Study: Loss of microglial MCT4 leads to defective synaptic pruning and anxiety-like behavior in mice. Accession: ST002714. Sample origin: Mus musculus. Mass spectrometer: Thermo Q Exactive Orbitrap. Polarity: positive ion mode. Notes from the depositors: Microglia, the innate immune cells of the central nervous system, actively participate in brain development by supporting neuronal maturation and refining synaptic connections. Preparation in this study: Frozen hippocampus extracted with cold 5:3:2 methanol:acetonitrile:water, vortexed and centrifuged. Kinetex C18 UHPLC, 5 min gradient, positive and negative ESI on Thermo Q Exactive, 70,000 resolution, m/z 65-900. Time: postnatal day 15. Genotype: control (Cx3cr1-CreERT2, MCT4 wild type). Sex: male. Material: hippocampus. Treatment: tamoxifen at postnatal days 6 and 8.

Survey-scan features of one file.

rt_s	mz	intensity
189	170.097	4.6e5
189	381.316	2.6e4
189	522.356	2.2e4
189	90.065	9.0e3
189	114.092	8.8e3
189	136.062	8.6e3
189	838.632	7.9e3
189	87.062	6.8e3
189	110.522	6.4e3
189	786.505	5.4e3
189	84.284	5.2e3
189	550.629	4.7e3
189	90.177	4.5e3
189	172.153	4.4e3
189	754.569	4.4e3
189	89.729	4.2e3
189	790.620	4.2e3
189	87.399	4.1e3
189	101.075	4.0e3
189	146.975	4.0e3
189	779.578	3.7e3
189	882.503	3.1e3
189	643.588	2.9e3
189	275.278	2.9e3
189	644.591	2.7e3
189	454.293	2.6e3
189	190.144	2.3e3
189	87.175	2.2e3
189	781.594	2.1e3
189	125.083	2.1e3
189	87.510	1.9e3
189	146.988	1.8e3
190	110.020	4.9e4
190	432.765	2.2e3
190	83.058	9.2e3
190	319.264	5.5e3
192	276.872	2.9e3
192	167.093	2.6e3
192	105.042	4.2e5
192	114.066	8.5e4
192	74.071	4.2e4
192	103.955	3.8e4
192	798.542	3.0e4
192	385.347	1.1e4
192	770.511	8.6e3
192	844.527	8.1e3
192	152.022	6.2e3
192	367.337	5.9e3
192	821.530	5.1e3
192	122.547	4.0e3
192	93.057	3.6e3
192	760.657	3.2e3
192	84.284	2.8e3
192	525.375	2.8e3
192	84.731	2.6e3
192	84.945	2.3e3
192	132.056	2.1e3
192	797.529	2.1e3
192	769.593	1.8e3
193	104.107	1.9e5
193	86.097	6.8e4
193	84.045	6.2e4
193	110.020	5.0e4
193	102.091	2.9e4
193	88.112	8.4e3
193	103.006	5.2e3
193	155.155	4.4e3
193	109.522	3.3e3
193	824.556	3.0e3
193	130.087	2.2e3
193	137.071	2.2e3
193	101.071	5.7e5
193	124.087	1.9e5
193	113.071	7.6e4
193	79.990	4.6e4
193	74.097	2.7e4
193	118.086	2.7e4
193	84.058	1.5e4
193	106.951	1.2e4
193	132.531	9.3e3
193	342.337	8.3e3
193	80.050	7.5e3
193	124.923	6.6e3
193	81.988	5.1e3
193	94.065	4.2e3
193	368.353	3.8e3
193	84.911	3.6e3
193	174.938	3.1e3
193	98.512	2.9e3
193	370.369	2.7e3
193	148.061	2.6e3
193	384.348	2.1e3
193	90.507	2.0e3
193	340.322	2.0e3
193	667.607	1.9e3
194	69.045	2.1e5
194	153.139	1.6e5
194	122.925	4.5e4
194	132.077	3.8e4
194	274.274	1.8e4
194	274.873	1.5e4
194	144.977	1.3e4
194	365.321	1.3e4
194	258.900	8.5e3
194	290.847	8.3e3
194	190.912	7.8e3
194	118.123	7.6e3
194	206.886	7.0e3
194	138.058	7.0e3
194	135.067	6.1e3
194	242.926	5.5e3
194	199.181	5.3e3
194	146.975	5.3e3
194	89.617	4.4e3
194	87.062	4.1e3
194	156.042	3.9e3
194	426.823	3.6e3
194	90.055	3.3e3
194	410.849	2.8e3
194	882.502	2.7e3
194	89.729	2.6e3
194	87.399	2.5e3
194	326.887	2.3e3
194	764.598	2.3e3
194	170.091	2.2e3
194	820.527	1.1e4
194	375.215	6.2e3
194	120.048	5.6e3
194	354.319	4.9e3
194	510.784	3.6e3
194	494.810	3.3e3
194	90.177	2.9e3
194	478.836	2.9e3
194	116.071	2.3e3
194	292.846	2.3e3
194	167.118	2.2e3
194	594.745	1.9e3
194	198.128	1.9e3
195	140.082	2.8e4
195	179.093	1.6e4
195	800.546	5.1e3
195	846.540	4.0e3
196	814.629	2.9e3
196	519.325	2.3e3
196	551.633	2.3e3
197	89.507	2.6e3
197	170.097	3.2e5
197	284.295	3.0e4
197	786.506	1.3e4
197	358.217	4.8e3
197	89.617	4.3e3
197	381.330	2.8e3
197	89.729	2.8e3
197	480.309	2.4e3
197	195.121	2.4e3
197	89.393	2.3e3
197	94.053	2.1e3
198	90.977	9.8e4
198	110.020	3.0e4
198	310.311	2.8e4
198	229.137	2.3e3
199	153.139	1.9e5
199	113.071	7.9e4
199	103.955	4.3e4
199	86.097	3.4e4
199	80.948	3.3e4
199	82.945	1.5e4
199	84.057	1.2e4
199	133.080	2.3e3
199	781.053	2.0e3
199	812.523	8.8e3
199	87.062	6.5e3
199	854.568	6.4e3
199	90.065	4.6e3
199	301.285	4.0e3
199	760.657	3.0e3
199	860.614	2.8e3
199	92.508	2.7e3
199	89.729	2.6e3
199	84.284	2.5e3
199	84.731	2.4e3
199	87.398	2.3e3
199	821.589	2.3e3
199	818.061	2.2e3
199	780.047	1.9e3
199	778.538	1.9e3
201	383.331	2.4e3
201	84.058	7.2e3
201	332.332	2.0e3
202	110.522	4.1e3
202	103.955	6.5e4
202	105.954	3.5e4
202	799.545	1.5e4
202	770.511	9.9e3
202	866.530	5.0e3
202	92.508	2.5e3
202	834.503	2.4e3
202	81.505	2.3e3
202	120.081	2.2e3
203	153.139	2.2e5
203	774.542	5.1e3
203	81.393	4.8e3
203	298.347	3.1e3
203	397.325	2.3e3
203	162.128	1.9e3
203	74.071	3.8e4
203	336.326	1.3e4
203	89.507	2.7e3
204	69.045	2.2e5
205	81.045	1.4e5
205	113.071	1.2e5
205	140.082	5.1e4
205	85.040	5.0e4
205	483.076	4.9e4
205	99.055	4.8e4
205	100.063	4.4e4
205	74.097	4.3e4
205	467.102	2.7e4
205	98.071	2.4e4
205	95.060	2.2e4
205	97.076	1.6e4
205	179.093	1.4e4
205	71.061	1.4e4
205	85.076	1.4e4
205	120.056	9.2e3
205	109.076	6.6e3
205	165.114	6.2e3
205	75.055	6.1e3
205	117.066	5.7e3
205	149.083	5.7e3
205	87.092	5.3e3
205	127.087	5.0e3
205	462.147	4.2e3
205	148.087	4.2e3
205	344.262	4.1e3
205	824.555	3.4e3
205	445.121	3.3e3
205	70.065	3.1e3
205	526.758	2.4e3
206	69.045	3.2e5
206	170.097	3.1e5
206	153.139	2.6e5
206	114.066	1.0e5
206	103.955	8.5e4
206	104.107	6.9e4
206	74.071	6.4e4
206	84.045	5.1e4
206	122.925	4.8e4
206	79.990	3.7e4
206	86.097	3.7e4
206	89.069	2.7e4
206	102.091	2.7e4
206	798.542	2.7e4
206	194.118	1.7e4
206	258.899	1.1e4
206	106.951	1.1e4
206	274.873	1.1e4
206	242.926	9.1e3
206	152.022	8.9e3
206	105.046	8.6e3
206	105.039	8.1e3
206	206.886	7.9e3
206	230.248	7.4e3
206	190.912	7.3e3
206	359.241	6.9e3
206	124.923	6.5e3
206	94.065	6.4e3
206	375.215	6.1e3
206	176.092	5.1e3
206	155.154	4.9e3
206	88.112	4.6e3
206	135.003	4.5e3
206	132.048	4.0e3
206	342.861	3.9e3
206	136.048	3.7e3
206	256.152	3.7e3
206	117.110	3.5e3
206	808.487	3.5e3
206	779.543	3.4e3
206	510.784	3.3e3
206	81.988	3.2e3
206	292.846	3.0e3
206	326.887	2.9e3
206	810.092	2.7e3
206	151.123	2.7e3
206	229.137	2.6e3
206	478.836	2.5e3
206	841.528	2.5e3
206	394.875	2.3e3
206	133.007	2.3e3
206	226.159	2.2e3
206	822.093	2.1e3
206	551.632	1.9e3
206	770.511	7.7e3
206	65.019	5.5e3
206	767.542	3.5e3
206	381.352	3.4e3
206	178.159	3.1e3
206	897.544	2.7e3
206	220.020	2.3e3
206	167.093	2.0e3
206	154.136	1.9e3
207	76.076	3.8e3
207	817.058	2.8e3
207	882.503	2.1e3
208	74.097	3.4e4
208	406.330	2.5e3
208	111.039	2.1e3
208	788.522	5.4e3
208	544.338	4.4e3
208	821.084	3.1e3
209	69.045	3.8e5
209	153.139	2.9e5
209	90.977	2.3e5
209	103.955	9.8e4
209	158.964	8.1e4
209	74.071	6.6e4
209	216.923	1.4e4
209	144.988	1.2e4
209	851.559	1.1e4
209	83.058	1.1e4
209	147.978	1.1e4
209	806.062	1.0e4
209	372.233	7.9e3
209	294.939	7.6e3
209	148.936	6.7e3
209	199.991	6.6e3
209	518.322	6.3e3
209	218.920	6.0e3
209	771.070	5.9e3
209	114.074	5.8e3
209	809.085	5.5e3
209	918.541	5.2e3
209	288.290	5.2e3
209	81.393	4.3e3
209	610.185	4.2e3
209	132.987	4.0e3
209	901.574	3.8e3
209	107.967	3.3e3
209	732.607	3.1e3
209	426.823	3.0e3
209	116.082	3.0e3
209	284.910	2.9e3
209	759.224	2.6e3
209	684.203	2.6e3
209	178.123	2.4e3
209	810.504	2.4e3
209	96.922	2.3e3
209	778.536	2.2e3
209	186.981	2.0e3
209	226.952	6.7e4
209	105.954	4.2e4
209	144.977	2.6e4
209	145.980	2.0e4
209	87.062	4.8e3
209	857.586	4.7e3
209	898.554	4.0e3
209	759.069	3.3e3
209	167.118	3.2e3
209	89.617	2.9e3
209	758.222	2.8e3
209	123.965	2.7e3
209	89.393	2.5e3
209	155.146	2.2e3
209	198.128	2.2e3
209	84.284	2.0e3
209	92.507	2.0e3
209	157.098	1.9e3
210	145.986	1.2e5
210	144.988	1.8e4
210	831.571	1.3e4
210	354.285	5.6e3
210	872.540	5.3e3
210	876.570	2.8e3
210	102.034	2.3e3
210	793.053	3.4e3
210	234.170	2.4e3
210	148.097	2.4e3
210	162.128	2.1e3
210	105.003	2.0e3
210	84.731	1.9e3
211	69.045	2.1e5
211	818.062	2.5e3
211	144.977	2.2e4
211	729.524	4.7e3
211	845.531	3.8e3
211	276.872	3.2e3
211	773.530	2.8e3
211	797.529	2.5e3
211	92.508	1.9e3
212	144.990	1.7e4
212	144.992	6.5e3
212	87.062	5.7e3
212	820.077	5.2e3
212	121.966	4.0e3
212	780.046	2.4e3
212	84.284	2.3e3
212	177.147	2.2e3
212	83.836	2.1e3
212	105.046	7.0e3
